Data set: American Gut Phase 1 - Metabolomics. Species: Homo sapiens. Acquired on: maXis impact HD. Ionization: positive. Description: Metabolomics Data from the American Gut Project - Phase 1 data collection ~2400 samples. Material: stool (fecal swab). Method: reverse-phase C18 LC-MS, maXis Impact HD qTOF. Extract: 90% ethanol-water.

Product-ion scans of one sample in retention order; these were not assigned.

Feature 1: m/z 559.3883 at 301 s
MZ = 171.1381,541.3593,559.3883,172.1413,542.3630,133.0856,89.0603
relative abundance = 100,25,16,9,7,5,4

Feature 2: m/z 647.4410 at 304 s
MZ = 171.1379,647.4407,629.4098,172.1418,133.0857,89.0600,630.4178
relative abundance = 100,20,12,11,8,6,5

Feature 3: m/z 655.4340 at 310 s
MZ = 371.2581,325.2535,389.2675,372.2610,326.2557,353.2471,390.2734,655.4337,98.9844,335.2358
relative abundance = 100,49,47,27,23,21,20,18,17,12

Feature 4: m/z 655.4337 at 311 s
MZ = 371.2581,389.2682,325.2525,372.2616,655.4360,353.2479,390.2705,335.2372,326.2567,147.1163
relative abundance = 100,57,33,21,16,13,12,11,8,8

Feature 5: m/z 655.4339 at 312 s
MZ = 371.2585,389.2691,325.2535,372.2641,655.4381,353.2459,390.2725,326.2557,98.9843,147.1180
relative abundance = 100,51,38,24,19,15,12,11,8,7

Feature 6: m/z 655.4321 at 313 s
MZ = 371.2577,389.2671,325.2528,372.2611,655.4315,353.2478,390.2711,326.2551,147.1159,98.9843
relative abundance = 100,76,59,26,22,20,19,14,14,14

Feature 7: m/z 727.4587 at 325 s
MZ = 415.2825,413.2652,725.3293,724.3181,416.2861,665.3101,89.0590,433.2919,357.2800,285.1872
relative abundance = 100,21,21,17,15,11,6,6,6,6

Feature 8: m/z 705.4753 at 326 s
MZ = 357.2790,373.2743,358.2795,355.2619,337.2567,221.1528,339.2680,215.1776,374.2776,375.2869
relative abundance = 100,39,26,23,8,7,7,7,7,6

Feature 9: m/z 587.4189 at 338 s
MZ = 199.1693,569.3896,587.4200,200.1731,570.3957,133.0855,89.0596
relative abundance = 100,21,18,10,7,5,4

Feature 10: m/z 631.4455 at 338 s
MZ = 199.1695,631.4464,613.4172,200.1727,133.0854,89.0597,614.4210
relative abundance = 100,17,13,10,7,6,4

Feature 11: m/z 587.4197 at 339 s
MZ = 199.1694,569.3898,587.4197,200.1724,570.3929,133.0859,89.0597
relative abundance = 100,25,19,11,7,5,4

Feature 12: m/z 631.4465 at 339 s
MZ = 199.1693,631.4464,613.4166,200.1725,133.0856,89.0601,614.4219
relative abundance = 100,16,13,10,5,4,4

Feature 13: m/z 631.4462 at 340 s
MZ = 199.1694,631.4468,613.4160,200.1727,133.0859,89.0600,614.4219
relative abundance = 100,19,14,13,5,5,4

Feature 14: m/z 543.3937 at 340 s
MZ = 199.1694,525.3636,200.1732,543.3927,526.3665,133.0857,89.0602
relative abundance = 100,18,11,8,5,4,4

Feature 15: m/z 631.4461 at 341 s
MZ = 199.1694,631.4463,613.4160,200.1732,133.0854,89.0601,614.4208
relative abundance = 100,15,13,12,6,6,5

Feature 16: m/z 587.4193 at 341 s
MZ = 199.1692,569.3901,587.4203,200.1729,570.3932,133.0858,89.0597
relative abundance = 100,18,15,14,6,5,4

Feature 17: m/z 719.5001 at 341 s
MZ = 199.1694,719.4993,200.1729,701.4680,133.0853,89.0592
relative abundance = 100,24,12,9,7,6

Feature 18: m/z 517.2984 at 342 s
MZ = 517.2983,199.1698,459.2927,363.1634,227.2039,134.1068,188.1044,460.2979,184.0779,322.0752
relative abundance = 100,7,7,3,3,2,1,1,1,1

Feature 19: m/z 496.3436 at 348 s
MZ = 184.0739,496.3395,199.1689,125.0028,375.2231,231.1113,435.2531,488.4385,153.1322,221.1076
relative abundance = 100,41,20,18,11,7,7,7,6,6

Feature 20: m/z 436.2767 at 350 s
MZ = 177.1641,357.2265,297.2047,95.0836,377.2271,379.2080,107.0874,237.1871,358.2305,199.1684
relative abundance = 100,78,36,35,32,28,26,25,23,23

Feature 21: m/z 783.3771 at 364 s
MZ = 781.3998,783.3867,780.3896,779.3845,721.3733,781.5049,723.3627,603.3082,133.0880,663.3345
relative abundance = 100,98,29,24,22,22,16,15,15,13

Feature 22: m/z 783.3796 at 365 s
MZ = 783.3814,781.3954,723.3537,781.5131,133.0859,721.3733,779.3889,177.1075,780.5098,604.3159
relative abundance = 100,79,15,13,11,11,11,9,9,9

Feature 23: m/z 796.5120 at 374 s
MZ = 796.5131,793.4772,793.9791,133.0862,794.4802,227.2001,792.5560,595.3339,228.2047,89.0606
relative abundance = 100,8,7,4,3,3,3,3,3,2

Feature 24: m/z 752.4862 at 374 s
MZ = 752.4859,749.4508,749.9550,133.0858,750.4565,89.0597,551.3047,177.1122,227.2013,221.1384
relative abundance = 100,8,7,5,4,3,3,3,2,2

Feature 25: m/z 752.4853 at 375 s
MZ = 752.4860,749.4519,551.3054,749.9537,133.0861,227.2009,177.1120,228.2042,89.0597,750.4539
relative abundance = 100,4,4,4,3,3,3,2,2,2

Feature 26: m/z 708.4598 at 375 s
MZ = 708.4589,133.0860,705.4229,507.2780,705.9277,177.1120,89.0598,227.2020,228.2044,221.1381
relative abundance = 100,3,3,3,3,3,3,2,1,1

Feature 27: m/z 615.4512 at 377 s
MZ = 227.2007,615.4514,597.4210,228.2043,598.4256,133.0858,89.0599
relative abundance = 100,21,18,16,6,6,5

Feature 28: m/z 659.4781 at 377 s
MZ = 227.2009,659.4778,228.2042,641.4484,133.0857,89.0599,642.4503
relative abundance = 100,19,16,10,6,6,4

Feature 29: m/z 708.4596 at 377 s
MZ = 708.4599,507.2787,133.0862,177.1129,89.0598,221.1392,227.2002,705.4251,705.9283
relative abundance = 100,3,3,2,2,2,2,2,2

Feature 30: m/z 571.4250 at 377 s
MZ = 227.2008,228.2041,553.3957,571.4262,133.0862,554.3983,89.0600
relative abundance = 100,15,15,9,5,5,4

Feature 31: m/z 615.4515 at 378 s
MZ = 227.2009,615.4520,597.4215,228.2042,598.4254,133.0856,89.0601
relative abundance = 100,20,19,16,7,6,4

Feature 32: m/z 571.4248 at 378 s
MZ = 227.2008,553.3950,228.2038,571.4249,554.3984,133.0860,89.0597
relative abundance = 100,15,15,9,5,4,4

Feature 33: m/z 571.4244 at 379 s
MZ = 227.2007,228.2038,553.3957,571.4249,554.3986,133.0861
relative abundance = 100,17,16,11,6,5

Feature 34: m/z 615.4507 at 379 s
MZ = 227.2009,228.2046,597.4216,615.4515,133.0857,598.4247,89.0602
relative abundance = 100,16,15,15,6,5,4

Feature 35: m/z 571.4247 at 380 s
MZ = 227.2007,553.3956,228.2042,571.4238,554.3980
relative abundance = 100,18,16,9,5

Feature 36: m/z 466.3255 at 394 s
MZ = 463.3026,466.3295,294.3145,464.3053,205.1934,312.3262,405.2562,295.3198,407.2393,345.2365
relative abundance = 100,74,58,50,26,21,18,11,10,8

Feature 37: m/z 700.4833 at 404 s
MZ = 227.2005,700.4890,697.3795,87.0435,228.2045,697.4506,698.3935,133.0848,89.0620,698.4521
relative abundance = 100,77,25,21,20,20,13,12,11,8

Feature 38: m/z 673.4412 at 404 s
MZ = 673.4511,133.0857,671.4183,670.5110,670.3953,227.1997,357.2764,87.0443,228.2047,89.0596
relative abundance = 100,3,2,2,2,2,2,2,2,2

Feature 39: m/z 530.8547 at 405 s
MZ = 255.2322,529.3307,256.2336,133.0872,144.0777,89.0577,177.1099,522.3351,522.8455,519.8636
relative abundance = 100,29,27,20,12,11,7,7,7,6

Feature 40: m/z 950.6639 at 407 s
MZ = 255.2317,950.6643,256.2343,89.0590,133.0838,177.1129
relative abundance = 100,82,18,10,7,6

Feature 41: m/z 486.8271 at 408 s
MZ = 255.2319,256.2350,89.0596,133.0871,485.3055,211.2096,478.8107,177.1104
relative abundance = 100,22,11,11,9,5,4,4

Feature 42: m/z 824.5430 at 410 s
MZ = 824.5436,820.5924,255.2328,256.2360,595.3319,257.2401,821.5952
relative abundance = 100,4,4,3,2,2,1

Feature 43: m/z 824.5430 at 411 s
MZ = 824.5433,255.2328,820.5905,256.2354,595.3321,821.5923,257.2374
relative abundance = 100,4,4,3,2,2,1

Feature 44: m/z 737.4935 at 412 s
MZ = 735.4875,737.4937
relative abundance = 100,10

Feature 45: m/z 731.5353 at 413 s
MZ = 255.2320,731.5369,256.2353,713.5057,133.0857,89.0599
relative abundance = 100,20,16,8,7,6

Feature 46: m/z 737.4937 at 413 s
MZ = 735.4878,737.4941
relative abundance = 100,11

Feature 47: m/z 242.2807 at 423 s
MZ = 242.2836,226.9702,111.1220,216.1207,142.0246,231.1449,158.1508,225.2134,223.1939
relative abundance = 100,2,2,1,1,1,1,1,1

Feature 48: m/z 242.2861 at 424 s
MZ = 242.2847,85.1000,239.0991,114.1362,83.0836,208.1864,224.1640,116.9411,240.2266
relative abundance = 100,5,1,1,1,1,1,1,1

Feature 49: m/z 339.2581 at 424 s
MZ = 284.0550,337.3188,218.9949,280.1072,279.2267
relative abundance = 100,87,65,65,49

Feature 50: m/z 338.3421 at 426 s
MZ = 338.3470,303.3014,211.0982,83.0862,223.2048,282.2632,85.1036,143.0874,291.2623,97.0973
relative abundance = 100,22,20,16,16,15,13,13,12,12

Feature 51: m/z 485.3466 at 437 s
MZ = 485.3408,135.1189,483.3101,151.1086,483.3353,80.0538,285.2699,422.2988,425.3030,85.1038
relative abundance = 100,16,13,12,11,10,10,9,9,9

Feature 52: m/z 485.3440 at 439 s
MZ = 485.3450,305.2377,483.3383,483.2662,205.1994,441.3836,100.0382,197.1840,469.2904,109.0980
relative abundance = 100,10,10,7,6,6,5,5,5,5

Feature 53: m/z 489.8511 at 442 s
MZ = 283.2625,284.2665,133.0867,171.1363,89.0597,239.2357,283.2216,172.1395,488.3004,177.1129
relative abundance = 100,21,13,9,9,6,5,5,5,4

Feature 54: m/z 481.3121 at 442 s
MZ = 481.3075,283.2629,133.0850,284.2669,89.0598,177.1119,479.3349,221.1377
relative abundance = 100,91,20,17,17,14,8,4

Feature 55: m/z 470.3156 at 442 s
MZ = 283.2625,284.2648,239.2350,89.0601,177.1227,199.1288,285.2705,467.3009,83.0876
relative abundance = 100,32,13,12,6,5,5,4,4

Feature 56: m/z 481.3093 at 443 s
MZ = 481.3083,283.2633,133.0857,89.0595,177.1120,284.2667,479.3351,239.2367,221.1378
relative abundance = 100,56,15,11,10,9,5,4,3

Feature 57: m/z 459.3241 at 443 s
MZ = 283.2637,457.3521,89.0604,284.2658,133.0856,177.1112,221.1416,134.0892,239.2368,81.0709
relative abundance = 100,28,27,20,19,14,6,5,5,4

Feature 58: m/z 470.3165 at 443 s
MZ = 283.2632,284.2649,470.3186,83.0846,95.0871,133.0854,239.2364,89.0612
relative abundance = 100,30,11,10,6,6,5,5

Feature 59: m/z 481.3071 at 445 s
MZ = 481.3060,283.2625,284.2652,133.0857,89.0594,177.1117,87.0434,155.0980
relative abundance = 100,74,17,15,10,9,3,3

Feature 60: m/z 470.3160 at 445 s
MZ = 283.2636,284.2707,133.0866,239.2368,470.3187,205.0924,89.0622,177.1140,188.0647,159.0885
relative abundance = 100,18,8,7,7,6,6,6,5,4

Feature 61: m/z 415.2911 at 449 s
MZ = 283.2622,89.0591,284.2716,177.1097,134.0893,150.0584,133.0806,235.2423,151.1462,95.0877
relative abundance = 100,49,35,28,25,20,19,17,15,14

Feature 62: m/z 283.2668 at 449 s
MZ = 283.2628,167.1390,85.1051,83.0840,242.2999,207.1745,281.2447,190.8769,261.8798,145.0998
relative abundance = 100,3,3,2,2,2,2,1,1,1

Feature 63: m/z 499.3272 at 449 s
MZ = 499.3242,441.3213,261.2535,321.2743,381.2998,309.2803,133.0848,379.2931,497.3441,121.1053
relative abundance = 100,5,4,4,4,4,4,4,4,3

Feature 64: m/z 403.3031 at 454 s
MZ = 283.2649,284.2642,120.0819,166.0859
relative abundance = 100,17,16,12

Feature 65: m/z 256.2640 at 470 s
MZ = 256.2625,119.0545
relative abundance = 100,4

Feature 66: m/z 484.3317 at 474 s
MZ = 311.2959,312.2967,89.0571,133.0856,177.1148,109.1006,313.3013,188.0992,481.3397,94.0788
relative abundance = 100,33,17,16,10,8,8,7,7,6

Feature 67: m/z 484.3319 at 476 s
MZ = 311.2944,312.2974,89.0593,133.0855,221.1358,232.1280,85.1025,109.1006,166.0896
relative abundance = 100,22,7,6,5,5,4,4,4

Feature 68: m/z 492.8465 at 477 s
MZ = 311.2952,89.0594,312.3000,177.1122,133.0897,297.2795
relative abundance = 100,18,18,17,15,4

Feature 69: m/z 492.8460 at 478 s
MZ = 311.2960,89.0596,312.2964,133.0856,177.1122,87.0430
relative abundance = 100,20,16,13,11,4

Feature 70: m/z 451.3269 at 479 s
MZ = 311.2971,133.0855,312.2991,89.0618,171.1378,177.1133,124.0899,199.1286,183.1752,175.0887
relative abundance = 100,27,23,21,16,10,8,7,6,6

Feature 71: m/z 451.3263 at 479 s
MZ = 311.2943,312.2987,133.0853,89.0599,177.1097,98.9842,267.2694,183.1756,265.1645,123.1222
relative abundance = 100,45,39,32,19,14,10,10,9,8

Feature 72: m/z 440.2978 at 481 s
MZ = 311.2954,438.5067,97.0862,87.0441,291.8475,137.1302,311.1112,438.3296,303.2984,89.0577
relative abundance = 100,64,32,32,30,27,27,23,20,19

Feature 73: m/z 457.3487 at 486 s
MZ = 457.3513,311.2882,454.3168,455.3198,97.1081,166.0895,120.0782,337.3075,211.1649,312.3000
relative abundance = 100,43,33,13,12,12,10,10,9,9

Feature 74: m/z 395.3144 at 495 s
MZ = 395.3119,393.2099,393.3044,227.1992,111.1201,97.1005,295.2523,236.0112,185.1453,393.2534
relative abundance = 100,42,17,15,12,11,10,10,7,7

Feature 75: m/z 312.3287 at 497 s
MZ = 312.3250,271.2774,85.0989,97.0995,285.1489,247.0327,310.2732,97.0605,125.0953,185.1360
relative abundance = 100,10,7,6,5,4,4,4,4,3

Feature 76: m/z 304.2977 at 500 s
MZ = 304.3015,80.0504,259.0510,215.1771,285.2054,302.3061
relative abundance = 100,23,5,4,4,3

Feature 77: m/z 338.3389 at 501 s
MZ = 338.3406,83.0858,135.1160,121.1003,98.1011,198.2203,99.0822,229.9814,267.2501,137.1262
relative abundance = 100,12,11,9,8,8,7,7,7,7

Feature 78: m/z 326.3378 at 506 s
MZ = 284.2959,87.0441,285.2961,225.1827,282.2848,123.1053,262.2578,324.3155,285.2548,173.0949
relative abundance = 100,34,32,26,25,24,24,19,18,16

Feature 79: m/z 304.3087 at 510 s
MZ = 302.3018,80.0502,113.0648
relative abundance = 100,72,71

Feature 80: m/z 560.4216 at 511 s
MZ = 557.4380,558.4435,117.0915,115.1113,175.1322,173.1533,233.1731,291.2152,86.0599
relative abundance = 100,45,28,18,17,12,11,8,5

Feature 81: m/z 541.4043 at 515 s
MZ = 541.4098,283.2814,539.4199,311.2891,282.2812,87.0446,233.1825,538.5331,282.2995,298.3145
relative abundance = 100,20,10,9,8,8,7,7,6,5

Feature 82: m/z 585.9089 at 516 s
MZ = 227.2003,582.4058,583.4112,311.2924,89.0619,283.2665,585.9118,199.1313,133.0889,174.1075
relative abundance = 100,11,9,7,6,5,5,5,4,4

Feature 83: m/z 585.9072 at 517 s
MZ = 227.2009,585.9081,228.2077,89.0584,117.0898,199.1715,309.2780,583.4254,87.0454,173.1596
relative abundance = 100,20,14,14,12,9,9,8,7,6

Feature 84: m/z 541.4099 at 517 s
MZ = 541.4077,538.5418,227.1962,87.0428,539.2806,117.0926,228.2044,281.2771,187.0582,275.1086
relative abundance = 100,17,16,12,7,6,6,6,6,5

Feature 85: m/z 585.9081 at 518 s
MZ = 227.2012,228.2025,117.0901,86.0603,173.1545,582.4033,255.2359,283.2641,199.1293,309.2810
relative abundance = 100,14,11,10,9,7,6,6,6,6

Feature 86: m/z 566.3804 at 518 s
MZ = 227.1989,566.3731,228.2038,282.2831,309.2752,312.3033,229.2020,310.3025,133.0888,85.0639
relative abundance = 100,86,26,24,16,13,13,12,11,10

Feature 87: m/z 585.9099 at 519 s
MZ = 227.2016,585.9077,117.0898,228.2054,255.2321,175.1335,86.0568,117.0563,583.4150,183.1737
relative abundance = 100,36,33,27,25,22,16,15,15,15

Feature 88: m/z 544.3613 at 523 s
MZ = 544.3607,227.1999,228.2032,541.5604,117.0922,541.8817,244.1716,387.3288,193.1561,255.2330
relative abundance = 100,38,19,7,7,7,7,6,6,6

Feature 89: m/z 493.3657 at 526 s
MZ = 98.9840,435.3577,267.1830,156.9888,125.1346,93.0682,268.1700,436.3632,111.1150,266.7238
relative abundance = 100,35,14,13,7,6,5,5,5,5

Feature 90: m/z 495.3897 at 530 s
MZ = 98.9847,435.3590,267.1718,457.3451,268.1699
relative abundance = 100,23,17,10,5

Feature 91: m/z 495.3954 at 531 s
MZ = 98.9844,435.3608,267.1756,457.3426,436.3664,493.5532,146.1109,492.3980,493.2230,221.1382
relative abundance = 100,32,26,12,10,6,6,6,6,6

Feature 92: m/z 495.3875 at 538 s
MZ = 98.9839,457.3423,267.1719,435.3435,116.9960,436.3581,493.5398,155.0080,458.2917,80.9722
relative abundance = 100,19,17,11,9,8,6,6,6,5

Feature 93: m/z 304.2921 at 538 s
MZ = 80.0491,302.2788,277.0640
relative abundance = 100,25,23

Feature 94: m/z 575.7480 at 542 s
MZ = 175.1342,117.0917,244.1677,233.1738,81.0299,108.0839,573.3566,273.1954,279.1967,559.4828
relative abundance = 100,90,58,56,40,33,33,28,23,23

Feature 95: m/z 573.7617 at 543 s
MZ = 117.0905,215.1498,233.1774,175.1344,87.0431,227.1950,571.4230,204.1537,205.1074,545.3561
relative abundance = 100,29,25,20,19,15,14,12,11,11

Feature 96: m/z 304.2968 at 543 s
MZ = 304.2991,80.0483,152.1064,302.1189,264.1411
relative abundance = 100,4,4,3,2

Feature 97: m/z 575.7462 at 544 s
MZ = 117.0920,233.1726,175.1302,186.1232,204.1567,291.2188,244.1633,573.3739,146.1110,367.2670
relative abundance = 100,44,43,35,24,24,21,18,13,13

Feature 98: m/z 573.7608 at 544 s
MZ = 117.0907,233.1767,571.4072,175.1375,99.0804,273.1880,81.0301,204.1537,227.1983,572.0193
relative abundance = 100,45,37,20,16,16,15,14,13,13

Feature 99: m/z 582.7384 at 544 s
MZ = 580.3873,580.8879,117.0899,175.1328,215.1477,255.2315,233.1761,81.0306,245.1642,283.2826
relative abundance = 100,72,37,37,34,27,24,23,16,15

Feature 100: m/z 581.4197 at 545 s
MZ = 117.0944,227.2014,579.5493,273.1966,579.2375,175.1310,310.3162,579.3941,562.5120,578.9226
relative abundance = 100,93,65,49,47,46,42,42,38,38
